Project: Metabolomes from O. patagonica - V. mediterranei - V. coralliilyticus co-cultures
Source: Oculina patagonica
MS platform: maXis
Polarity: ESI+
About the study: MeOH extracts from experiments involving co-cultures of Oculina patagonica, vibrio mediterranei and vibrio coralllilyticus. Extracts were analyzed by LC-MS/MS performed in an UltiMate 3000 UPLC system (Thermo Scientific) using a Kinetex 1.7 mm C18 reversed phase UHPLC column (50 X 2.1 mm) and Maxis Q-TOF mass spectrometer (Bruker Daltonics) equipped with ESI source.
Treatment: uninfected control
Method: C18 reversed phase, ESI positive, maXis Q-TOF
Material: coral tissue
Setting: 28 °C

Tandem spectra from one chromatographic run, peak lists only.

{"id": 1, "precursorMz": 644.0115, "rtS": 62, "mz": [644.006,486.250,530.982,640.968,562.032,498.296,398.895,276.904,456.010,623.053,551.313,461.919,506.089,619.983,582.002,549.722,602.018,416.746], "intensity": [1.00,0.22,0.19,0.17,0.15,0.15,0.12,0.12,0.11,0.11,0.10,0.10,0.09,0.09,0.08,0.08,0.08,0.05]}

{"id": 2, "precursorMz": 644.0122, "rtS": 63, "mz": [644.008,602.008,276.110,386.873,478.802,311.941,403.020,465.154,605.033,227.999,442.815,620.973,589.832,524.755,460.984,324.015,410.047,582.008], "intensity": [1.00,0.29,0.16,0.15,0.13,0.12,0.11,0.10,0.10,0.10,0.10,0.10,0.09,0.09,0.09,0.09,0.08,0.08]}

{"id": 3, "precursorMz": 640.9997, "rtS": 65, "mz": [602.008,602.058,540.004,603.024,344.978,583.988,516.038,622.233,476.718,414.045,519.013,445.774,621.012,599.953,546.799,332.213,582.015,636.430], "intensity": [1.00,0.40,0.22,0.20,0.18,0.18,0.16,0.16,0.15,0.15,0.14,0.13,0.13,0.11,0.10,0.10,0.10,0.09]}

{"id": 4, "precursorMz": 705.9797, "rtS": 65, "mz": [602.029,705.979,644.015,582.028,646.942,622.024,473.114,685.982,563.254,360.291,639.985,294.141,656.868,558.908,645.006,552.871,690.008], "intensity": [1.00,0.94,0.66,0.38,0.18,0.17,0.15,0.15,0.15,0.12,0.12,0.10,0.10,0.10,0.10,0.10,0.06]}

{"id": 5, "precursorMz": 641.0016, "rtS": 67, "mz": [602.027,520.020,604.037,641.004,328.117,456.990,536.906,366.991,556.882,542.173,581.992,582.118,455.992,623.947,562.015,551.072,594.384,619.979], "intensity": [1.00,0.24,0.22,0.19,0.16,0.14,0.14,0.14,0.14,0.14,0.12,0.12,0.12,0.11,0.10,0.10,0.08,0.08]}

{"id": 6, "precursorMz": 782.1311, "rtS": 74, "mz": [144.081,161.105,622.027,688.027,420.014,641.890,273.096,146.087,408.896,309.127,257.104,308.922,468.664,353.952,713.963,695.993,579.800,557.073], "intensity": [1.00,0.35,0.30,0.14,0.13,0.12,0.11,0.11,0.10,0.09,0.09,0.08,0.08,0.08,0.08,0.08,0.07,0.07]}

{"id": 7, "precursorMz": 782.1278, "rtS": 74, "mz": [144.080,622.039,145.091,673.975,546.842,254.023,455.977,705.974,161.111,260.727,602.016,606.677,586.869,362.880,368.785,619.133,589.048,779.385], "intensity": [1.00,0.36,0.24,0.13,0.12,0.11,0.11,0.11,0.10,0.10,0.10,0.10,0.09,0.09,0.09,0.09,0.08,0.08]}

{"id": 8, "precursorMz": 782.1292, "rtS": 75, "mz": [144.082,622.031,145.088,161.107,327.907,157.083,315.021,393.982,539.111,394.680,477.977,757.939,115.048,664.991,576.941,574.918,623.007,385.107], "intensity": [1.00,0.29,0.15,0.14,0.12,0.12,0.12,0.11,0.10,0.10,0.09,0.08,0.08,0.08,0.07,0.07,0.07,0.06]}

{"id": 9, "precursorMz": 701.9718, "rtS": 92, "mz": [644.020,602.017,542.004,243.917,447.233,645.001,357.074,540.012,685.982,644.958,622.712,368.894], "intensity": [1.00,0.34,0.12,0.10,0.09,0.08,0.08,0.07,0.07,0.06,0.05,0.04]}

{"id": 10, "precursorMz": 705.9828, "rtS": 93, "mz": [644.013,602.019,705.990,603.039,273.109,619.916,401.970,686.022,519.992,622.042,538.008,211.107,573.931,482.851,450.809,521.023,639.984,657.977], "intensity": [1.00,0.41,0.34,0.16,0.15,0.14,0.12,0.12,0.12,0.12,0.11,0.11,0.11,0.11,0.11,0.10,0.10,0.09]}

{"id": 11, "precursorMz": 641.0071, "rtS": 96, "mz": [602.025,603.046,602.089,342.854,540.006,639.021,370.829,414.897,318.006,498.793,539.046,512.963,444.942,561.992,629.381,408.927,341.236,301.808], "intensity": [1.00,0.26,0.19,0.18,0.17,0.16,0.15,0.14,0.14,0.13,0.13,0.12,0.12,0.11,0.11,0.10,0.10,0.10]}

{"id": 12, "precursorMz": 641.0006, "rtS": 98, "mz": [602.023,101.986,346.849,540.018,545.121,345.840,313.195,430.898,603.042,599.972,399.123,603.963,467.011,631.671,524.028,262.277,489.041,629.116], "intensity": [1.00,0.43,0.41,0.34,0.31,0.31,0.30,0.26,0.24,0.23,0.22,0.21,0.19,0.18,0.17,0.16,0.16,0.14]}

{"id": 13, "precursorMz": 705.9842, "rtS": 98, "mz": [705.981,644.015,602.040,685.957,645.015,413.781,524.562,622.032,610.653,414.697,703.262,512.803,591.977,622.199,562.003,486.699,541.515,495.994], "intensity": [1.00,0.78,0.26,0.24,0.23,0.17,0.17,0.16,0.15,0.14,0.13,0.13,0.13,0.13,0.12,0.11,0.11,0.10]}

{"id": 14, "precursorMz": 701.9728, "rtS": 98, "mz": [644.017,582.010,665.976,602.032,664.771,645.024,573.954,582.156,613.971,352.974,640.001,622.023,463.757,579.959,495.058,343.144,344.984,540.771], "intensity": [1.00,0.17,0.16,0.16,0.15,0.14,0.12,0.12,0.11,0.10,0.10,0.10,0.09,0.08,0.07,0.07,0.06,0.06]}

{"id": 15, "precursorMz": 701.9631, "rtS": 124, "mz": [644.016,263.138,144.060,540.003,518.015,601.874,391.190,374.039,186.079,602.015,597.961,173.092,637.960,454.765,506.942,321.935,393.968,622.759], "intensity": [1.00,0.19,0.18,0.18,0.18,0.17,0.17,0.17,0.16,0.16,0.15,0.14,0.14,0.13,0.13,0.12,0.12,0.12]}

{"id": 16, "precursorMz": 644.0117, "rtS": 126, "mz": [602.025,120.960,623.037,640.961,347.997,542.987,415.058,542.963,582.045,176.061,619.924,556.843,400.834,404.826,501.005,496.978], "intensity": [1.00,0.52,0.43,0.40,0.36,0.36,0.36,0.34,0.32,0.32,0.31,0.30,0.29,0.23,0.20,0.14]}

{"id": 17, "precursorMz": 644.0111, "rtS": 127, "mz": [644.017,602.027,191.964,269.931,426.842,522.148,563.001,476.057,451.769,522.000,368.862,347.956,618.935,377.954,597.961,307.242,528.731,499.990], "intensity": [1.00,0.22,0.20,0.13,0.12,0.10,0.10,0.10,0.09,0.09,0.08,0.07,0.07,0.07,0.07,0.07,0.07,0.06]}

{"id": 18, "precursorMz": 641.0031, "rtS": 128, "mz": [602.020,455.986,501.987,462.750,620.015,604.019,597.976,581.950,422.074,538.010,331.970,602.929,619.946,327.204,540.996,280.244,603.029,523.086], "intensity": [1.00,0.29,0.28,0.22,0.21,0.20,0.19,0.18,0.17,0.17,0.17,0.17,0.17,0.16,0.16,0.16,0.15,0.15]}

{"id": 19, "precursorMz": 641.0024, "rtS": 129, "mz": [602.027,539.999,603.030,582.035,562.028,557.159,584.023,540.721,532.841,522.004,582.998,393.107,340.870,500.942,538.007,339.020,359.980,604.047], "intensity": [1.00,0.42,0.33,0.22,0.19,0.18,0.17,0.17,0.15,0.14,0.13,0.12,0.12,0.11,0.10,0.08,0.08,0.08]}

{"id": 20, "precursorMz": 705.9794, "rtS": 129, "mz": [644.001,705.983,685.950,226.082,601.979,533.925,622.023,282.945,601.072,631.081,645.017,478.406,511.895,646.912,561.981,604.036,637.978,467.925], "intensity": [1.00,0.52,0.20,0.18,0.15,0.14,0.14,0.14,0.12,0.12,0.11,0.11,0.11,0.11,0.10,0.10,0.10,0.09]}

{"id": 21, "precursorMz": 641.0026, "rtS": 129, "mz": [602.033,641.002,582.017,192.845,359.030,603.055,582.046,333.990,601.973,280.988,190.847,300.991,619.969,563.024,542.021,450.900,455.959,518.013], "intensity": [1.00,0.38,0.21,0.18,0.17,0.17,0.16,0.15,0.14,0.14,0.13,0.13,0.12,0.11,0.10,0.09,0.08,0.08]}

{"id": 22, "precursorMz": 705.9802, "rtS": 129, "mz": [644.011,705.988,602.038,603.016,622.056,622.015,604.045,433.981,493.846,646.012,644.090,518.013,687.998,393.982,645.031,619.006,622.976,454.797], "intensity": [1.00,0.43,0.27,0.15,0.13,0.11,0.11,0.10,0.10,0.09,0.09,0.09,0.09,0.07,0.07,0.07,0.06,0.06]}

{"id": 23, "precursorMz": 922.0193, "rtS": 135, "mz": [922.011,262.135,301.149,732.110,799.065,643.954,711.697,656.010,537.118,678.948,322.049,565.966,919.306,415.990,695.975,618.740,319.125], "intensity": [1.00,0.16,0.16,0.15,0.15,0.12,0.12,0.12,0.12,0.11,0.11,0.10,0.09,0.09,0.09,0.08,0.07]}

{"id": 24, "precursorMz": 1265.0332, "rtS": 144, "mz": [644.006,952.074,1089.002,645.008,1155.026,944.759,1013.582,800.894,602.373,377.344,1150.677,1132.559,1062.883,1105.221,1213.886,791.115,912.381,1221.984], "intensity": [1.00,0.16,0.16,0.15,0.14,0.14,0.13,0.13,0.12,0.12,0.12,0.11,0.11,0.10,0.10,0.09,0.09,0.09]}

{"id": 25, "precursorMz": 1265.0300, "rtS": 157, "mz": [644.013,188.927,1074.299,826.449,645.005,203.064,252.089,717.960,521.976,645.982,574.609,988.179,661.840,980.815,986.380,1095.231,704.246,847.550], "intensity": [1.00,0.13,0.13,0.11,0.10,0.08,0.07,0.07,0.07,0.07,0.07,0.06,0.06,0.06,0.06,0.05,0.05,0.05]}

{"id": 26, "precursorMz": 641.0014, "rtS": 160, "mz": [602.027,603.031,621.803,306.993,159.134,288.939,505.207,320.690,502.090,145.111,622.042,195.103,326.869,324.023,602.111,539.993,489.201,301.208], "intensity": [1.00,0.27,0.16,0.15,0.14,0.14,0.13,0.13,0.12,0.11,0.11,0.10,0.09,0.09,0.09,0.08,0.08,0.08]}

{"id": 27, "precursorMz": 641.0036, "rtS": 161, "mz": [602.026,603.035,523.165,637.856,512.150,488.679,299.145,159.102,470.009,260.208,477.963,604.025,493.281,599.979,277.045,216.968,479.129,620.320], "intensity": [1.00,0.62,0.24,0.24,0.23,0.21,0.20,0.19,0.19,0.18,0.18,0.18,0.17,0.16,0.15,0.13,0.12,0.12]}

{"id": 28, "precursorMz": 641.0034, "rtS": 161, "mz": [602.023,641.005,604.044,603.025,601.938,523.240,558.054,298.217,501.995,459.998,286.146,441.462,522.009,461.702,639.267,639.346,436.107,518.020], "intensity": [1.00,0.18,0.17,0.17,0.16,0.13,0.12,0.12,0.12,0.11,0.11,0.11,0.10,0.10,0.10,0.09,0.09,0.09]}

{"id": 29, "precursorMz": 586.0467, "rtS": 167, "mz": [558.016,475.979,393.958,503.040,389.194,410.798,352.945,444.996,371.971,251.104,186.130,455.974,135.079,531.153,168.003,292.001,351.950,257.954], "intensity": [1.00,0.28,0.18,0.16,0.16,0.15,0.14,0.14,0.14,0.13,0.13,0.13,0.13,0.13,0.12,0.12,0.12,0.12]}

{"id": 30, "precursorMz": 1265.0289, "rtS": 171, "mz": [643.999,756.423,1015.784,828.406,1051.777,755.249,644.997,822.697,1093.839,1104.438,644.267,407.790,822.551,934.090,643.923,339.160,645.075,618.880], "intensity": [1.00,0.14,0.14,0.13,0.12,0.12,0.11,0.10,0.10,0.10,0.10,0.09,0.09,0.09,0.08,0.08,0.08,0.08]}

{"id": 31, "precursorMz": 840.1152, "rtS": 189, "mz": [644.012,645.000,545.942,622.044,554.881,645.128,712.158,221.063,278.959,412.183,298.207,760.331,705.943,552.748,705.294,219.098,654.771,414.182], "intensity": [1.00,0.16,0.15,0.14,0.13,0.13,0.12,0.12,0.12,0.11,0.10,0.10,0.10,0.10,0.10,0.09,0.09,0.09]}

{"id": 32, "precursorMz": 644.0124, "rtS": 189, "mz": [644.012,602.027,403.154,129.104,330.193,526.319,562.021,351.929,470.253,622.079,603.033,604.019,624.661,321.027,606.733,502.000,280.960,534.893], "intensity": [1.00,0.51,0.22,0.20,0.20,0.17,0.16,0.15,0.15,0.15,0.15,0.14,0.14,0.14,0.13,0.13,0.12,0.11]}

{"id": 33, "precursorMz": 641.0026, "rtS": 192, "mz": [602.023,255.070,562.015,187.085,601.979,320.984,414.709,488.259,332.205,603.012,166.941,355.085,582.006,250.160,560.920,382.950,626.255,619.971], "intensity": [1.00,0.19,0.16,0.16,0.15,0.15,0.15,0.14,0.14,0.14,0.13,0.13,0.12,0.12,0.11,0.11,0.11,0.11]}

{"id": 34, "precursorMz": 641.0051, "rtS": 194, "mz": [602.022,333.670,593.357,140.076,633.363,452.109,578.330,298.219,468.175,433.156,477.984,433.020,473.008,370.812,630.981,619.951,548.128,521.904], "intensity": [1.00,0.30,0.27,0.25,0.24,0.23,0.23,0.21,0.20,0.19,0.18,0.18,0.16,0.16,0.16,0.15,0.14,0.14]}

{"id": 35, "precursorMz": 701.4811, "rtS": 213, "mz": [644.011,701.488,472.999,361.007,571.082,639.865,185.091,417.177,334.874,251.117,659.978,460.526,402.251,278.983,669.197,426.054,532.277,593.306], "intensity": [1.00,0.79,0.15,0.11,0.11,0.11,0.10,0.10,0.09,0.09,0.09,0.09,0.09,0.08,0.08,0.08,0.08,0.08]}

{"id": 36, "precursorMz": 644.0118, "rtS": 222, "mz": [644.009,602.022,518.000,582.741,216.863,268.145,599.984,455.977,582.014,196.032,341.232,181.123,602.563,205.094,185.129,631.185,504.955,229.158], "intensity": [1.00,0.46,0.35,0.25,0.23,0.21,0.20,0.20,0.20,0.19,0.18,0.18,0.18,0.17,0.17,0.15,0.15,0.15]}

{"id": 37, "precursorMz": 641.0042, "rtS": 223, "mz": [602.019,641.007,392.663,577.117,153.022,582.011,173.129,326.154,176.060,364.730,559.985,518.700,229.049,546.013,429.255,622.017,400.292,498.878], "intensity": [1.00,0.53,0.44,0.41,0.38,0.34,0.30,0.29,0.28,0.27,0.27,0.27,0.26,0.26,0.25,0.25,0.24,0.24]}

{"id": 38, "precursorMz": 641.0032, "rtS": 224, "mz": [602.020,603.035,641.001,174.985,587.295,540.015,342.065,440.993,344.203,555.307,548.103,192.034,354.243,563.128,538.014,448.705,459.761,564.110], "intensity": [1.00,0.28,0.24,0.16,0.16,0.16,0.15,0.13,0.13,0.13,0.13,0.12,0.12,0.12,0.11,0.11,0.11,0.11]}

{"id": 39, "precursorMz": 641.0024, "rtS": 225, "mz": [602.020,603.024,523.992,540.007,518.010,271.000,239.145,272.947,574.179,580.176,227.932,248.099,529.608,541.014,549.060,384.871,296.046,356.234], "intensity": [1.00,0.24,0.19,0.17,0.17,0.12,0.12,0.12,0.12,0.12,0.12,0.12,0.11,0.11,0.11,0.11,0.11,0.11]}

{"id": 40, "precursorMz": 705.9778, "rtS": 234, "mz": [644.012,644.993,622.017,705.971,450.669,494.980,363.998,700.699,372.747,180.082,643.945,414.947,628.348,645.048,451.204,582.024,437.072,350.821], "intensity": [1.00,0.38,0.21,0.19,0.16,0.15,0.14,0.14,0.14,0.14,0.13,0.12,0.12,0.12,0.12,0.11,0.11,0.11]}

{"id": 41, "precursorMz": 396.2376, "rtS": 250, "mz": [181.125,163.111,125.063,203.106,262.116,121.100,186.128,122.106,217.123,182.126,195.100,277.089,245.154,119.082,245.102,223.125,181.100,240.951], "intensity": [1.00,0.24,0.21,0.19,0.17,0.17,0.16,0.16,0.15,0.15,0.14,0.14,0.14,0.13,0.13,0.13,0.13,0.12]}

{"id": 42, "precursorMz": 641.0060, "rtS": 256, "mz": [602.020,540.003,603.030,195.111,545.184,451.109,468.977,331.951,455.213,191.023,221.868,303.345,260.068,563.207,251.031,354.864,380.977,438.182], "intensity": [1.00,0.28,0.23,0.18,0.18,0.18,0.18,0.17,0.17,0.16,0.15,0.15,0.14,0.14,0.13,0.13,0.13,0.13]}

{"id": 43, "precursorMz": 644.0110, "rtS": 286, "mz": [644.008,602.034,198.080,507.864,301.084,158.966,281.106,250.162,318.183,175.113,562.998,329.995,493.121,642.331,321.310,247.923,373.164,622.067], "intensity": [1.00,0.23,0.19,0.19,0.18,0.16,0.16,0.15,0.15,0.15,0.15,0.14,0.14,0.14,0.14,0.14,0.13,0.13]}

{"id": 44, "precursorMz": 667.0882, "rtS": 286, "mz": [622.030,623.035,540.004,624.038], "intensity": [1.00,0.15,0.10,0.03]}

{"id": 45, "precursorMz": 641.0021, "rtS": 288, "mz": [602.037,603.024,240.943,341.129,333.014,447.008,343.123,176.034,355.221,622.019,360.185,469.714,191.964,549.004,304.079,443.181,443.212,433.354], "intensity": [1.00,0.20,0.19,0.19,0.17,0.16,0.15,0.14,0.14,0.14,0.13,0.13,0.13,0.13,0.12,0.12,0.11,0.11]}

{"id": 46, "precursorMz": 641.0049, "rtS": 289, "mz": [602.022,603.017,581.039,520.229,207.101,370.952,641.013,394.966,622.047,468.201,638.350,602.178,624.420,189.167,474.784,576.974,579.294,279.047], "intensity": [1.00,0.35,0.31,0.24,0.23,0.22,0.22,0.22,0.22,0.21,0.21,0.20,0.20,0.20,0.19,0.18,0.18,0.18]}

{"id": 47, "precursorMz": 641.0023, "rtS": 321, "mz": [602.031,309.054,331.193,533.280,566.147,331.116,413.244,406.117,202.839,165.087,285.256,264.081,523.180,278.985,541.299,315.253,333.169,474.194], "intensity": [1.00,0.41,0.31,0.31,0.30,0.30,0.28,0.27,0.26,0.24,0.24,0.22,0.22,0.22,0.21,0.20,0.20,0.20]}

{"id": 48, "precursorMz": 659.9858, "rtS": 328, "mz": [657.274,209.117,658.279,381.151,385.145,467.189,471.172,135.077,209.084,386.140,553.229,195.066,382.152,295.117,281.101,191.112,299.119,150.100], "intensity": [1.00,0.59,0.58,0.43,0.41,0.35,0.32,0.30,0.27,0.26,0.24,0.21,0.20,0.19,0.19,0.18,0.17,0.17]}

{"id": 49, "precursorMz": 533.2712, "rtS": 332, "mz": [533.271,105.070,274.177,169.062,473.274,372.027,372.236,194.999,201.010,166.112,372.186,517.068,362.969,284.924,348.941,133.122,283.027,312.003], "intensity": [1.00,0.06,0.06,0.06,0.06,0.06,0.06,0.06,0.05,0.05,0.05,0.05,0.04,0.04,0.04,0.04,0.04,0.04]}

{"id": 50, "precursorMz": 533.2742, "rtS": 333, "mz": [533.274,469.200,177.124,186.046,362.148,267.124,531.190,441.827,131.084,158.048,247.088,391.190,184.072,313.159,149.057,355.057,237.217,355.111], "intensity": [1.00,0.17,0.11,0.10,0.10,0.09,0.09,0.09,0.08,0.08,0.08,0.08,0.08,0.08,0.08,0.08,0.07,0.07]}

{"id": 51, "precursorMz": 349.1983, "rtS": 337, "mz": [349.195,171.118,241.200,131.001,145.102,108.091,241.043,121.103,142.081,331.944,173.123,117.069,129.068,132.088,188.037,209.070,179.154,146.991], "intensity": [1.00,0.10,0.08,0.08,0.07,0.07,0.07,0.06,0.06,0.06,0.05,0.05,0.05,0.05,0.05,0.05,0.05,0.05]}

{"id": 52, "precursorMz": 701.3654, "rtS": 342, "mz": [701.366,391.190,384.189,683.356,641.347,401.189,311.154,629.104,225.127,625.338,324.172,448.167,316.180,623.344,351.134,406.171,171.116,144.982], "intensity": [1.00,0.18,0.16,0.15,0.15,0.13,0.12,0.10,0.10,0.09,0.09,0.09,0.08,0.08,0.08,0.08,0.07,0.07]}

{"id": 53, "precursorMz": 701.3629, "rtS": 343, "mz": [701.360,384.195,583.355,263.096,673.366,323.093,223.002,325.137,277.165,275.125,641.339,405.184,434.216,470.079,315.140,332.163,143.068,417.235], "intensity": [1.00,0.22,0.17,0.17,0.17,0.15,0.15,0.15,0.15,0.14,0.14,0.13,0.13,0.13,0.13,0.13,0.12,0.12]}

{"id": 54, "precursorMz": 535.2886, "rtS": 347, "mz": [535.284,104.107,116.990,245.119,269.242,132.099,318.170,272.084,281.205,201.057,266.115,134.105,245.161,532.332,103.996,519.361,185.036,223.113], "intensity": [1.00,0.66,0.09,0.09,0.09,0.07,0.07,0.07,0.07,0.07,0.06,0.06,0.06,0.06,0.06,0.06,0.06,0.06]}

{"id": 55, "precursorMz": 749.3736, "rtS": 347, "mz": [749.367,587.323,174.117,383.213,385.241,137.096,325.275,655.246,178.121,421.276,216.952,481.226,520.166,232.061,644.271,724.031,223.017,368.186], "intensity": [1.00,0.14,0.08,0.08,0.08,0.08,0.07,0.07,0.06,0.06,0.06,0.06,0.06,0.06,0.06,0.06,0.05,0.05]}

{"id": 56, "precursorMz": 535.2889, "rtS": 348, "mz": [535.286,104.108,145.105,115.039,201.110,227.185,257.199,519.229,441.259,389.112,237.095,153.058,288.141,399.070,349.193,411.055,271.919,417.996], "intensity": [1.00,0.32,0.16,0.15,0.15,0.14,0.13,0.13,0.13,0.13,0.12,0.12,0.12,0.12,0.11,0.11,0.11,0.11]}

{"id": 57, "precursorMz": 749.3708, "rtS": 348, "mz": [749.378,383.214,260.850,571.001,397.189,148.042,399.199,711.953,539.039,738.299,626.347,399.227,404.217,505.275,469.168,385.216,587.310,207.000], "intensity": [1.00,0.31,0.18,0.14,0.13,0.13,0.13,0.12,0.12,0.11,0.11,0.11,0.11,0.11,0.11,0.11,0.11,0.10]}

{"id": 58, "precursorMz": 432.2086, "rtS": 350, "mz": [391.184,313.207,409.193,331.216,327.219,295.199,314.210,373.185,309.208,410.209,195.121,170.962,397.244,291.198,392.187,138.987,137.100,374.169], "intensity": [1.00,0.75,0.58,0.41,0.36,0.23,0.21,0.21,0.19,0.18,0.14,0.14,0.14,0.14,0.13,0.12,0.12,0.11]}

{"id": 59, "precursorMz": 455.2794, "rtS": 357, "mz": [155.013,98.985,229.043,111.119,157.103,159.121,214.170,215.145,261.108,135.121,397.203,289.077,156.010,183.080,185.170,149.091,276.166,313.270], "intensity": [1.00,0.20,0.13,0.12,0.10,0.10,0.08,0.08,0.07,0.07,0.07,0.07,0.07,0.06,0.06,0.06,0.06,0.06]}

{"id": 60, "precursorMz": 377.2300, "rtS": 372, "mz": [377.227,347.260,229.223,315.169,203.182,147.114,181.160,181.089,262.095,175.116,229.116,143.094,145.093,290.212,269.220,101.006,305.209,131.089], "intensity": [1.00,0.21,0.18,0.17,0.16,0.15,0.14,0.14,0.14,0.13,0.13,0.13,0.13,0.13,0.13,0.13,0.13,0.11]}

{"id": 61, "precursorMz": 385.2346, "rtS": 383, "mz": [385.229,367.184,319.186,355.210,255.081,368.195,337.200,110.980,370.204,339.196,139.106,151.110,301.102,156.024,307.122,95.094,249.129,122.108], "intensity": [1.00,0.36,0.19,0.16,0.14,0.12,0.12,0.10,0.10,0.09,0.08,0.08,0.08,0.08,0.08,0.07,0.07,0.07]}

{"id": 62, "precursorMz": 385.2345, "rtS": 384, "mz": [385.230,367.188,368.202,339.177,277.087,123.082,128.992,213.064,229.096,311.194,133.101,121.102,299.136,336.158,139.005,195.070,280.210,205.008], "intensity": [1.00,0.13,0.09,0.08,0.08,0.08,0.07,0.06,0.06,0.06,0.06,0.06,0.05,0.05,0.05,0.05,0.05,0.05]}

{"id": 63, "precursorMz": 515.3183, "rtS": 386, "mz": [515.319,104.108,132.101,252.143,185.042,513.356,266.255,213.029,148.124,367.191,513.302,145.998,197.074,326.249,344.268,480.250,218.123,401.189], "intensity": [1.00,0.28,0.18,0.13,0.10,0.09,0.06,0.06,0.05,0.05,0.05,0.05,0.04,0.04,0.04,0.04,0.04,0.04]}

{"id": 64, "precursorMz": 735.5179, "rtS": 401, "mz": [371.254,369.238,389.266,370.242,372.258,367.221,390.267,391.223], "intensity": [1.00,0.80,0.26,0.18,0.16,0.06,0.06,0.04]}

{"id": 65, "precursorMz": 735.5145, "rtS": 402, "mz": [369.238,371.254,389.265,370.239,372.257,385.219,387.251,367.216,391.216,391.237,386.204,373.264,390.265,386.234,169.114,121.108,384.187,402.269], "intensity": [1.00,0.98,0.36,0.23,0.16,0.15,0.09,0.09,0.08,0.07,0.06,0.05,0.05,0.04,0.04,0.03,0.03,0.03]}

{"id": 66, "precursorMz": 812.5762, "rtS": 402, "mz": [466.328,294.316,349.274,312.324,467.332,448.311,295.322,155.009,392.299,350.282,465.291,369.247,407.190,184.073,296.319,393.276,445.271,448.248], "intensity": [1.00,0.75,0.49,0.42,0.35,0.16,0.15,0.14,0.10,0.10,0.09,0.07,0.06,0.06,0.06,0.06,0.06,0.06]}

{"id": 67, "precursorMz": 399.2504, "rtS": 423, "mz": [341.182,119.081,380.184,209.130,128.062,213.171,128.962,145.101,197.135,241.194,183.109,227.180,163.106,322.179,202.129,385.962,210.141,382.129], "intensity": [1.00,0.83,0.81,0.70,0.66,0.65,0.64,0.62,0.62,0.59,0.55,0.53,0.51,0.49,0.47,0.47,0.46,0.43]}

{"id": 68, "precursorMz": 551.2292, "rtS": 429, "mz": [551.227,479.247,549.252,505.224,521.258,133.100,506.240,507.233,523.226,184.070,508.239,171.119,461.227,495.204,534.232,524.240,173.098,213.160], "intensity": [1.00,0.79,0.57,0.55,0.50,0.31,0.28,0.24,0.24,0.23,0.23,0.23,0.21,0.21,0.20,0.20,0.19,0.19]}

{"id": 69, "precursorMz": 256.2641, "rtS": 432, "mz": [188.132,174.110,198.136,127.931,160.098], "intensity": [1.00,0.90,0.61,0.58,0.37]}

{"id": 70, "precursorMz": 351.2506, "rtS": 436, "mz": [249.146,179.145,250.148,185.015,179.039,309.151,349.272,295.161,175.119,146.970,136.965,179.014,170.049,310.276,109.098,147.109,327.178,157.000], "intensity": [1.00,0.25,0.13,0.11,0.09,0.09,0.08,0.08,0.07,0.07,0.07,0.07,0.07,0.07,0.07,0.06,0.06,0.06]}

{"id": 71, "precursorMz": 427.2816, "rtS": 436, "mz": [427.281,425.314,119.083,217.159,301.143,187.144,147.116,175.151,368.311,189.128,261.154,158.103,394.240,411.359,344.201,163.110,210.136,191.104], "intensity": [1.00,0.19,0.18,0.16,0.15,0.14,0.13,0.13,0.13,0.12,0.12,0.12,0.12,0.12,0.11,0.11,0.11,0.11]}

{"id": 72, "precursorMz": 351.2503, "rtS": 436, "mz": [249.149,250.149,179.146,349.277,166.099,254.172,283.178,120.978,177.132,307.125,133.101,179.181,199.001,165.124,305.236,228.040,187.004,168.012], "intensity": [1.00,0.34,0.32,0.17,0.15,0.14,0.12,0.11,0.11,0.10,0.10,0.10,0.10,0.09,0.09,0.09,0.09,0.09]}

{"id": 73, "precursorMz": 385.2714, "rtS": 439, "mz": [385.271,159.116,241.109,149.008,161.077,269.201,207.042,212.002,213.026,191.002,188.121,121.096,383.249,229.194,157.107,307.201,314.253,190.044], "intensity": [1.00,0.22,0.19,0.19,0.19,0.17,0.17,0.16,0.15,0.15,0.14,0.14,0.14,0.14,0.13,0.13,0.13,0.12]}

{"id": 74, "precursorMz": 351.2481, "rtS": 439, "mz": [221.116,179.146,278.250,147.120,310.273,95.089,120.093,111.081,99.064,309.383,175.150,151.111,107.081,219.107,307.223,261.219,196.158,152.111], "intensity": [1.00,0.17,0.14,0.13,0.12,0.11,0.10,0.09,0.08,0.08,0.08,0.07,0.07,0.07,0.07,0.07,0.07,0.07]}
